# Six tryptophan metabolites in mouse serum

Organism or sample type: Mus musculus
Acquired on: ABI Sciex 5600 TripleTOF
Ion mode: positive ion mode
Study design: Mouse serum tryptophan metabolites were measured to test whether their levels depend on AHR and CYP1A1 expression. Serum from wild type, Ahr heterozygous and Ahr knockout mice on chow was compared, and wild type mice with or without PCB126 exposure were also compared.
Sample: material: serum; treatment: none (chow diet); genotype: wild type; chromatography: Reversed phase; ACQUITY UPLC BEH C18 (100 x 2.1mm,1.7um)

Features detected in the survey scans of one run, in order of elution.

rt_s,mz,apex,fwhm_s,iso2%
459,521.1847,6.1e3,8,-
459,269.1346,5.9e3,10,-
459,327.0743,5.6e3,10,-
459,278.1940,4.6e3,8,-
459,197.1151,4.2e3,10,-
461,286.0476,6.0e3,13,-
461,435.2532,4.4e3,18,-
466,313.1610,6.9e4,10,-
466,314.1653,3.6e4,16,-
466,273.1686,3.5e4,16,-
466,255.1576,8.5e3,10,-
466,344.0900,4.9e3,18,-
471,195.0983,6.9e3,8,-
477,311.1451,5.0e3,13,-
477,479.2804,3.3e3,13,-
495,237.1090,1.2e4,8,-
495,267.1191,6.5e3,10,-
505,249.1092,6.8e3,8,-
515,341.0910,4.0e3,21,-
518,229.1425,4.5e5,10,3
518,269.1350,4.0e5,10,2
518,247.1530,6.6e4,10,2
518,546.2099,6.0e4,18,13
518,537.2623,4.5e4,18,-
518,531.2454,2.4e4,18,12
518,171.1006,2.0e4,16,-
518,515.2780,1.7e4,18,-
518,125.0951,8.7e3,16,-
518,185.1156,8.6e3,10,-
518,331.2032,8.5e3,10,-
518,292.2114,6.4e3,10,-
518,211.1326,5.1e3,10,-
518,285.1068,4.9e3,10,-
518,268.2882,3.6e3,16,-
521,549.2185,1.8e4,16,45
521,318.6510,4.2e3,13,-
521,273.9009,3.7e3,18,-
521,542.2148,3.3e3,13,-
521,274.9933,3.1e3,13,-
526,300.0650,7.0e3,18,-
526,291.1175,5.2e3,21,-
528,303.0729,3.3e3,10,-
534,295.1510,3.9e3,13,-
539,355.1355,5.4e3,13,-
554,281.1355,4.4e3,16,-
554,853.9649,3.8e3,13,-
554,854.0901,3.0e3,13,-
562,295.1505,3.4e3,10,-
570,480.2756,5.6e3,16,10
575,369.1503,1.9e4,8,-
578,283.1505,2.3e5,8,-
578,243.1582,7.5e4,8,2
578,261.1689,5.2e4,8,-
578,314.0802,6.6e3,10,-
578,306.2262,6.6e3,10,-
578,157.0852,5.9e3,8,-
578,559.2749,5.2e3,13,-
578,305.1327,3.8e3,10,-
578,355.1059,3.6e3,10,-
578,225.1476,3.4e3,10,-
578,566.2945,3.3e3,13,-
580,263.1238,4.2e3,10,-
583,287.1844,7.3e3,21,-
585,530.2141,1.0e4,8,-
588,199.1323,3.9e4,8,-
588,239.1247,2.1e4,8,-
588,311.0807,9.2e3,10,-
588,153.1267,9.1e3,8,-
588,135.1161,4.7e3,8,-
591,327.1767,2.1e4,16,-
596,225.1090,1.5e4,10,-
596,185.1162,5.9e3,10,-
601,213.1089,9.0e3,10,-
606,930.1634,1.7e4,8,-
606,930.2632,1.6e4,8,-
606,930.3639,1.3e4,8,-
606,930.4656,1.2e4,10,-
606,845.7860,1.0e4,8,-
606,845.8776,9.0e3,8,-
606,845.9671,7.8e3,8,-
606,930.0637,7.4e3,10,-
606,846.0603,6.8e3,8,-
606,930.6647,6.6e3,8,-
606,930.7650,6.0e3,8,-
606,846.1497,5.2e3,8,-
606,775.4722,3.7e3,8,-
606,846.2410,3.3e3,8,-
606,775.3881,3.0e3,8,-
606,775.5560,3.0e3,8,-
606,929.8632,2.9e3,8,-
609,845.6947,6.5e3,10,-
609,929.9632,5.7e3,10,-
609,845.6031,4.4e3,10,-
611,383.1668,1.1e4,10,-
611,361.1832,4.0e3,13,-
617,266.1716,1.9e4,8,-
617,226.1793,1.8e4,8,-
617,295.1504,7.4e3,18,-
622,970.1393,1.6e4,8,-
622,873.5257,7.4e3,8,-
622,873.6270,7.2e3,8,-
622,972.6907,5.7e3,8,-
622,873.3282,5.3e3,8,-
622,972.5815,4.1e3,8,-
622,873.2258,3.8e3,10,-
622,988.3683,3.7e3,13,-
622,988.2561,3.3e3,13,-
622,988.7010,3.3e3,13,-
624,970.3600,4.1e4,10,-
624,970.2496,2.8e4,8,-
624,970.6939,2.6e4,10,-
624,971.0288,9.8e3,10,-
624,873.4249,6.2e3,8,-
624,972.8032,5.4e3,10,-
624,970.0252,5.1e3,10,-
624,969.9177,3.2e3,13,-
627,948.3491,1.6e4,16,-
627,948.4630,1.5e4,13,-
627,948.6854,7.8e3,10,-
632,968.5805,2.5e4,10,-
632,968.4703,1.9e4,10,-
632,968.3601,1.2e4,13,-
632,968.9156,1.1e4,13,-
632,871.8241,8.3e3,10,-
632,871.9243,8.1e3,13,-
632,871.7237,6.2e3,13,-
632,968.2479,5.4e3,10,-
632,968.1373,5.1e3,13,-
632,871.5225,4.9e3,13,-
635,383.1670,1.5e4,10,-
640,297.1655,3.8e5,10,3
640,275.1837,1.9e5,10,-
640,257.1731,1.9e5,10,-
640,171.1005,1.3e4,10,-
640,320.2421,1.2e4,8,-
640,259.1792,4.4e3,13,-
640,313.1388,4.3e3,8,-
642,328.0957,1.1e4,8,-
642,319.1492,3.8e3,13,-
653,441.2069,1.4e4,8,-
653,401.2142,5.9e3,10,-
653,383.2042,3.5e3,10,-
655,277.1874,2.0e4,10,-
655,213.1475,6.6e3,8,-
655,289.1400,6.1e3,8,-
655,375.2000,6.0e3,21,-
658,328.0960,3.3e3,18,-
661,373.2720,2.7e4,10,-
661,355.2615,1.2e4,10,-
661,391.2832,4.8e3,10,-
663,229.1421,3.6e3,13,-
666,277.1397,3.3e3,10,-
668,397.1816,2.8e4,16,-
668,467.1505,3.6e3,10,-
673,239.1249,9.4e3,8,-
681,54.0082,7.5e3,161,-
684,343.2613,6.0e3,8,-
686,391.2823,5.8e4,10,3
686,373.2725,4.3e4,8,-
686,431.2749,3.2e4,10,-
686,432.2793,1.6e4,10,-
686,355.2614,1.4e4,8,-
689,397.1815,4.7e4,8,-
689,257.1730,6.0e3,8,-
692,339.1765,6.9e3,10,-
694,237.1467,3.3e3,10,-
697,228.1948,3.8e4,10,1
697,250.1765,3.3e4,10,-
697,211.1680,3.3e3,10,-
702,311.1813,1.7e5,10,2
702,271.1892,5.9e4,10,-
702,289.1996,5.3e4,10,-
702,411.1966,5.0e4,10,3
702,389.2152,1.8e4,10,4
702,371.2049,7.4e3,10,-
702,334.2568,5.4e3,10,-
702,407.2769,4.5e3,8,-
702,229.1423,3.9e3,10,-
702,406.2410,3.9e3,16,-
715,311.1815,2.1e4,10,-
715,271.1892,1.1e4,10,-
718,411.1959,2.3e5,8,-
718,389.2146,1.7e5,8,-
718,257.1734,2.5e4,8,-
718,371.2047,2.4e4,8,-
718,442.1263,1.3e4,10,-
718,406.2412,1.2e4,8,-
718,483.2532,9.7e3,8,-
718,434.2721,8.2e3,8,-
718,445.1341,6.4e3,8,-
718,443.2616,5.6e3,8,-
718,275.1841,4.8e3,8,-
718,461.2709,4.4e3,8,-
718,227.1633,4.0e3,10,-
725,512.3317,5.5e3,10,-
725,534.3124,3.4e3,10,-
728,457.3284,8.0e3,10,-
733,331.2099,9.2e3,8,-
733,354.1949,4.2e3,8,-
733,309.1293,3.9e3,10,-
